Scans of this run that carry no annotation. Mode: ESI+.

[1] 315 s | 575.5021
109.1031 1
149.0231 10
150.0254 4
205.0845 9
206.0862 4
239.2340 2
279.1592 17
280.1609 17
372.2349 1
575.4972 100

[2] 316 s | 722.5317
101.1085 1
102.1291 2
184.0730 10
509.1917 1
606.3530 1
607.5411 1
607.5649 1
621.3095 2
621.3616 1
662.3763 1
722.5258 100

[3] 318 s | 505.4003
59.0627 17
115.1254 1
135.1179 2
361.2657 3
503.7749 1
505.4039 100

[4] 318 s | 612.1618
207.0312 13
223.0641 46
266.9897 4
267.0076 5
281.0515 100
297.0826 75
355.0676 98
355.1157 2
371.1065 14
373.0838 13
400.9866 2
487.0527 3
487.0798 4
499.0926 4
595.1435 26
608.4424 6
608.4581 4

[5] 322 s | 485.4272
59.0627 20
365.2632 4
425.3089 3
450.4430 3
485.4292 100

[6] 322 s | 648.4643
119.0880 13
133.0638 2
133.1037 1
184.0725 1
235.1009 1
343.2736 1
497.3708 7
533.4796 2
589.3576 2
613.4168 10
631.4323 87
646.3503 2
648.4578 100

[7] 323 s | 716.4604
162.9528 1
184.0725 3
495.4326 1
497.3826 1
519.4506 1
573.4858 15
601.5107 2
601.5306 1
657.3835 13
657.4484 1
698.5343 1
699.4875 2
708.5685 1
716.4594 100

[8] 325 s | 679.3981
59.0622 5
125.0000 2
184.0723 100
185.0758 17
621.3311 3

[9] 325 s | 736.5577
184.0729 13
595.4648 22
678.5045 100
701.5452 1
719.5430 2

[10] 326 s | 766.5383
184.0698 2
184.0812 1
313.2715 1
337.2735 5
339.2811 1
459.2424 3
469.2692 1
488.4485 1
575.4991 1
577.5090 6
587.4457 1
587.4730 1
623.4997 73
625.5184 3
679.5127 6
700.4703 1
705.4781 3
706.4205 1
748.5234 4
749.5113 12
749.5424 2
766.5312 100

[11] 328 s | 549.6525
59.0639 20
133.0664 6
204.9797 8
317.0989 100
317.1215 19
423.3394 11
489.2492 92

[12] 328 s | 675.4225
184.0707 31
184.0968 1
264.2707 2
265.2629 4
266.2812 3
283.2779 1
389.3033 1
397.2853 1
474.4679 2
477.4794 2
493.4821 2
494.4863 3
495.4820 1
495.4986 1
577.4960 1
657.5117 3
657.5384 5
657.5928 1
658.4973 1
675.4260 100

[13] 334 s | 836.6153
184.0735 3
649.5275 1
650.5173 3
651.5327 100
695.4935 1
695.5225 1
778.5367 36

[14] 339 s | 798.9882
149.0256 10
171.1269 3
184.0722 5
203.1786 2
252.2639 3
264.2655 10
269.2168 4
279.1647 6
327.2887 12
391.2706 20
391.2828 32
391.3018 9
613.5164 100
614.5238 35
615.4879 4
615.5099 3
618.5488 3
618.5814 13
619.5399 7
739.4601 21
741.5655 20
780.6361 28

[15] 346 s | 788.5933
184.0724 17
601.5166 2
602.5223 4
603.5298 45
647.5021 10
730.5379 100
788.5990 98

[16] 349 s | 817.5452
179.1036 3
184.0720 34
219.1732 32
235.1696 3
364.1849 3
470.2315 7
526.2952 6
576.2663 3
601.5689 4
619.5858 5
628.5368 17
632.3356 6
637.5914 11
655.6162 2
688.3913 12
730.5356 20
744.4524 7
759.5650 35
772.5267 5
799.6447 36
800.5365 8
817.5378 100

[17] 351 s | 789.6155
265.2522 2
266.2558 2
339.2881 2
340.2919 2
352.2844 2
353.2871 2
525.2987 1
602.6128 2
603.5335 31
604.5363 100
648.5072 2
731.5397 3
787.0279 1

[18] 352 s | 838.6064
184.0717 2
651.5321 5
652.5354 7
653.5466 100
697.5153 3
780.5528 18

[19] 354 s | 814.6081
184.0733 15
341.3036 3
342.3106 4
343.3122 2
627.5320 10
628.5391 15
629.5410 85
631.4791 1
671.4980 1
672.5135 2
673.5134 15
755.4500 1
756.5511 100
796.6555 1

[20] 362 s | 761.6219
184.0721 100
185.0750 13
575.5028 6
576.5037 56
577.5188 3
604.5360 11
620.5306 28
703.5735 78
759.1550 3

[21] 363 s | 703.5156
86.0976 3
104.1073 1
124.9996 7
166.0623 1
184.0729 100
264.2694 1
502.4973 1
562.4887 3
626.4926 1
685.5626 15
701.3304 6

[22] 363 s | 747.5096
184.0731 64
185.0764 5
308.2989 4
310.2744 15
311.2768 17
339.2894 98
340.2928 100
360.2608 5
361.2718 12
362.2457 10
362.2774 15
363.2483 9
385.2760 20
386.2761 33
387.2480 7
408.2489 7
409.2518 6
562.5264 16
606.4946 30
649.5187 11
729.5165 10
729.5594 5

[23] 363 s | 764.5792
184.0735 3
203.1799 2
263.2384 1
269.2261 1
330.2801 2
337.2743 16
361.2745 1
391.2838 1
478.2926 1
579.5266 3
621.5209 1
623.5029 100
706.5391 19
762.0840 2

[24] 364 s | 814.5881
184.0724 2
341.3054 3
342.3070 4
343.3109 2
627.5336 10
628.5382 13
629.5447 100
673.5189 16
756.5544 5

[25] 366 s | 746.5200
184.0728 6
185.0759 1
286.2496 1
310.2726 2
339.2894 12
361.2740 1
362.2447 5
385.2734 13
386.2455 1
408.2501 1
508.2810 1
549.4825 1
561.5231 1
605.4922 5
687.4219 2
728.5134 1
746.5288 100

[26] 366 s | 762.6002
164.0082 2
184.0737 16
185.0771 2
352.2841 1
564.5320 3
575.6846 1
577.5184 83
582.5482 3
599.5083 4
600.5580 6
603.5532 1
621.4885 18
704.5781 5
719.4688 8
760.1696 1
762.5899 100

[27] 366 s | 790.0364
184.0733 6
339.2898 1
404.3900 1
602.6031 1
603.5318 13
604.5355 100
605.5337 22
648.5106 2
649.5214 5
706.5350 3
707.5281 1
731.6076 1
732.5505 4

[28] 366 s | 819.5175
184.0719 100
185.0818 11
311.2536 9
429.2482 7
478.3360 7
591.2686 8
603.5091 11
603.5290 44
621.5651 5
630.5579 32
634.6066 46
657.6329 8
678.5708 11
706.5381 14
732.5488 62
760.5533 13
760.5652 6
761.5728 39
761.6015 15
761.6234 9
802.5554 9
816.9468 22

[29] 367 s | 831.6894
184.0725 34
185.0761 2
603.5085 1
603.5298 1
646.4838 1
650.6209 2
771.5021 2
813.6431 1
813.7055 1
828.9463 1
831.6854 100

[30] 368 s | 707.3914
86.0977 2
124.9999 4
184.0731 100
185.0762 36
578.5193 9
705.2828 8

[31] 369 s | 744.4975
184.0731 100
285.2420 43
309.2416 6
311.2579 24
313.2743 10
337.2729 38
546.5170 4
547.4700 89
564.5233 7
565.4824 32
601.5173 5
603.5261 15
685.4189 26
726.5783 33
727.5396 5

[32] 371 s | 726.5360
119.0852 2
250.2549 1
262.2515 5
264.2668 2
280.2621 1
282.2773 1
339.2902 7
388.2601 11
528.5096 3
543.4861 1
546.5248 9
564.5344 3
585.4881 4
628.5259 1
667.4866 2
681.4731 5
708.5753 20
726.5425 100

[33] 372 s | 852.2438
281.0444 3
341.0153 5
355.0673 13
356.0651 8
357.0623 6
371.1049 9
372.0968 3
373.0942 5
431.0839 4
445.1210 4
446.1091 4
447.1184 5
653.5623 2
666.5616 3
667.5589 8
667.5845 2
733.5529 5
734.5598 3
770.5157 3
794.5634 3
817.2106 10
852.2477 100

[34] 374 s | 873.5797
184.0741 12
185.0800 1
269.2195 1
613.5582 100
649.5254 1
688.6303 9
732.5453 2
756.5847 1
772.5491 2
873.5833 37

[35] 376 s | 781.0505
146.9818 7
184.0723 57
476.3043 8
549.4736 5
550.3230 7
571.4673 9
645.4836 18
646.4708 12
695.4227 5
695.4489 4
695.4707 6
696.4677 10
721.4733 8
732.5501 100
733.5516 73
754.5344 93
755.5368 71
769.4738 13
769.4959 8
770.4717 7
770.4969 6
781.0497 66

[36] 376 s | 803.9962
184.0724 100
185.0766 14
478.3328 9
603.5265 13
604.5346 39
605.5944 42
617.5528 12
618.5528 90
621.4841 29
623.5721 7
623.5897 8
623.6238 17
628.5463 9
641.6265 11
689.6581 11
745.4646 8
745.4847 26
782.5580 19
782.5795 25
783.5690 40
784.5783 19
785.6410 11

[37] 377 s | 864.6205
184.0728 9
679.5629 34
806.5676 100

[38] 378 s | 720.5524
184.0726 24
185.0757 3
186.0776 2
313.2745 1
523.4716 1
577.5179 56
579.5206 1
605.5419 1
703.5282 4
720.5600 100

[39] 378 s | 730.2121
125.0000 2
184.0726 100
185.0761 6
250.2520 2
264.2656 3
308.2941 11
310.3106 9
339.2985 5
549.5475 1
550.5121 3
550.5372 3
568.5366 2
588.4879 5
604.5468 2
706.5292 3
711.5783 5
711.6035 2
712.5734 19
712.6044 2

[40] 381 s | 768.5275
184.0718 2
327.2902 1
579.5351 100
625.5099 3
626.5228 3
627.5220 13
750.5817 1
751.5479 8
754.5252 1

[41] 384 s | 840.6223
184.0728 3
341.3040 1
389.3058 1
402.3017 1
655.5638 100
699.5324 70
782.5684 32

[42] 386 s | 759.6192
86.0976 3
125.0000 7
184.0730 100
185.0755 43
496.3386 3
497.3423 3
576.5067 2
757.1521 15

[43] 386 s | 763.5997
184.0730 12
185.0764 3
186.0774 2
187.0795 1
577.5198 1
578.5231 6
622.4935 3
622.5458 2
720.4616 1
759.5615 1
763.5984 100

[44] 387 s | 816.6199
184.0729 10
389.3062 2
631.5662 100
675.5353 33
758.5704 82

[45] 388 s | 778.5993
184.0728 53
253.2529 2
262.2535 3
389.3031 3
579.5314 100
592.5236 2
593.5457 22
598.5496 4
603.5271 2
605.5513 8
606.5510 4
623.4978 4
637.5168 51
720.5542 87
760.5814 2
760.6259 9

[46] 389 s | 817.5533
184.0728 8
185.0755 1
389.3053 2
390.3060 2
631.5586 13
632.5685 100
675.5338 5
676.5380 60
758.5623 5
759.5726 56

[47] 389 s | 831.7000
184.0733 20
626.5203 2
647.4980 3
648.5070 23
669.6559 3
771.5046 3
772.4954 27
828.9229 2
831.6926 100

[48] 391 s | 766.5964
203.1790 2
265.2525 2
269.2265 2
330.2790 3
339.2888 18
361.2742 2
393.2991 2
462.2972 1
480.3077 2
623.5267 2
625.5169 100
627.1575 1
764.0905 2

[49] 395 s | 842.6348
184.0733 11
655.5598 1
656.5658 2
657.5774 46
701.5526 3
784.5829 100

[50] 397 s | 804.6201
184.0720 14
605.5493 27
619.5662 6
621.4898 2
624.5698 1
663.5316 1
689.6530 1
745.4716 2
746.5670 100

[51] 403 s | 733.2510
86.0977 1
124.9998 3
184.0732 100
185.0762 16
186.0772 3
591.5214 2
592.5219 1
714.6000 2
715.5886 1

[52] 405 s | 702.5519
306.2878 6
311.2588 73
312.2598 94
313.2661 80
314.2780 25
315.2845 25
338.2783 12
339.2843 18
340.2889 23
341.2933 21
362.2447 9
364.2500 8
389.2574 18
390.2732 44
391.2798 60
392.2870 36
435.2653 11
464.3105 7
559.5206 9
560.5173 23
561.5170 100
684.5407 9

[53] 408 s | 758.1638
86.0943 1
124.9988 3
184.0722 100
185.0784 3
337.2649 1
339.2848 2
480.2935 1
696.5278 1
726.5366 4
726.5587 1
733.6463 1
734.5756 2
739.5811 1
740.6234 2
755.2108 2
755.6082 2

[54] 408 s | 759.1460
86.0949 1
125.0032 2
184.0727 100
185.0759 12
337.2810 1
339.2808 1
496.3304 1
578.5466 2
596.5697 1
723.4801 2
727.5739 2
734.5641 5
735.5589 1
740.5706 2
740.6301 2
741.6195 1
756.5439 7
756.6290 1
757.5568 4

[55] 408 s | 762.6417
86.0975 3
124.9998 6
184.0726 100
185.0752 56
186.0770 31
497.3423 2
498.3452 2
760.1593 14

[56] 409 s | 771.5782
184.0719 30
185.0764 2
262.2523 8
263.2561 4
504.3514 2
561.5410 3
572.5387 5
573.5408 24
575.5598 2
577.5239 1
590.5426 5
591.5527 32
599.4996 5
609.5705 4
630.5427 6
630.5810 1
723.4849 8
752.6071 3
753.6045 100
760.5781 64
761.5887 5
763.5821 2

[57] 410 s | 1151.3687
184.0721 9
577.5142 1
599.5204 1
723.4926 5
723.5118 1
760.5849 91
761.5986 6
782.5646 100
783.5490 3
783.5709 2
783.5850 1
787.0342 1
1151.3601 42

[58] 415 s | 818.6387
184.0734 13
633.5749 1
677.5521 7
760.5861 100

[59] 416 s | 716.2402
184.0724 26
278.2842 8
325.2715 10
325.2893 6
339.2887 33
340.2943 21
340.3022 3
341.3108 9
377.2671 19
391.2805 13
392.2663 3
574.5273 19
575.5068 100
575.5413 21
577.5116 53
577.5402 8
601.5207 33

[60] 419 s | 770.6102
184.0726 13
262.2543 2
341.3043 4
342.3091 5
343.3141 2
572.5380 4
590.5511 6
627.5355 9
628.5355 17
629.5408 100
752.6012 13

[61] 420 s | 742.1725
184.0739 23
264.2688 58
278.2882 10
544.5462 65
562.5317 7
562.5550 43
562.5662 7
580.5903 15
601.4861 38
601.5175 100
601.5450 34
603.5284 23
603.5648 30
627.5295 19
627.5487 53
724.5826 60
724.6087 69
724.6347 73

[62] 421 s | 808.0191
184.0739 20
185.0741 3
262.2520 14
263.2507 8
265.2732 3
608.5544 4
609.5541 2
609.5970 7
610.5635 4
625.5191 8
625.5687 2
626.5773 3
627.5865 48
628.5269 6
628.5891 6
645.5955 18
749.4999 5
749.5735 9
749.5995 9
787.6110 3
789.6486 100
790.6312 11

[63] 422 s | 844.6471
184.0724 5
352.2830 1
659.5967 100
786.6011 39

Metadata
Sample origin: Mus musculus
Study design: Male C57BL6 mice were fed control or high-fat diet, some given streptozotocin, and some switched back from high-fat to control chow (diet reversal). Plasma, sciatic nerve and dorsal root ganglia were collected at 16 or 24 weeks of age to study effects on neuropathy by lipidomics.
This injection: treatment: high-fat diet; material: sciatic nerve; strain: C57BL/6; time: 16 weeks of age
Title: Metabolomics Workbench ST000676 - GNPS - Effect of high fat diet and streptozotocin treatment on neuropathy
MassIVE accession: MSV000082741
